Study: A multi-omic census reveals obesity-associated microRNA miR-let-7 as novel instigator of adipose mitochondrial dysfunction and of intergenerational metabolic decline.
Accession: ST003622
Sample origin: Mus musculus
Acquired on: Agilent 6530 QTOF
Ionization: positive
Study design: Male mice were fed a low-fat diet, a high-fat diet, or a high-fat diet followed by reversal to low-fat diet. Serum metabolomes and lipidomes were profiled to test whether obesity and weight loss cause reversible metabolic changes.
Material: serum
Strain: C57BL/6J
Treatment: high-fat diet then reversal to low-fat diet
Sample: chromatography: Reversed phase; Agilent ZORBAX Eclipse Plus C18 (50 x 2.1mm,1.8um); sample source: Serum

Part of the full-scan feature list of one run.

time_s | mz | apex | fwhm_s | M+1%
290 | 908.932 | 9.9e2 | 2 | 119
290 | 636.292 | 9.7e2 | 2 | -
291 | 599.293 | 1.1e3 | 2 | -
291 | 971.916 | 8.6e2 | 2 | 80
291 | 174.113 | 2.7e3 | 2 | -
291 | 337.128 | 2.6e3 | 2 | -
291 | 137.133 | 1.9e3 | 3 | -
291 | 676.047 | 9.4e2 | 3 | -
291 | 97.968 | 6.8e2 | 3 | -
291 | 483.138 | 2.8e3 | 2 | 22
291 | 461.156 | 2.6e3 | 2 | -
291 | 439.171 | 1.8e3 | 2 | -
291 | 125.989 | 1.1e3 | 2 | -
291 | 549.206 | 7.8e2 | 1 | -
292 | 969.487 | 7.8e2 | 2 | -
292 | 993.984 | 3.2e3 | 2 | 88
292 | 208.097 | 3.2e3 | 2 | -
292 | 655.998 | 2.5e3 | 2 | 85
292 | 245.140 | 2.4e3 | 2 | -
292 | 481.242 | 1.8e3 | 2 | -
292 | 819.413 | 1.3e3 | 1 | 85
292 | 166.089 | 9.5e2 | 2 | -
292 | 120.081 | 6.9e2 | 4 | -
292 | 788.922 | 6.7e2 | 1 | -
293 | 819.075 | 1.9e3 | 2 | -
293 | 984.180 | 1.7e3 | 3 | -
293 | 860.801 | 1.5e3 | 3 | -
293 | 860.428 | 1.3e3 | 3 | -
293 | 354.156 | 3.8e3 | 2 | -
293 | 116.071 | 3.3e3 | 2 | -
293 | 965.178 | 9.0e2 | 2 | -
293 | 938.166 | 1.3e3 | 2 | -
293 | 224.124 | 9.3e2 | 3 | -
293 | 646.781 | 9.0e2 | 2 | -
293 | 246.137 | 8.5e2 | 2 | -
293 | 965.034 | 7.9e2 | 1 | -
294 | 1041.830 | 1.3e3 | 2 | -
294 | 1004.056 | 1.3e3 | 2 | -
294 | 1004.481 | 9.8e2 | 2 | -
294 | 955.032 | 8.3e2 | 2 | -
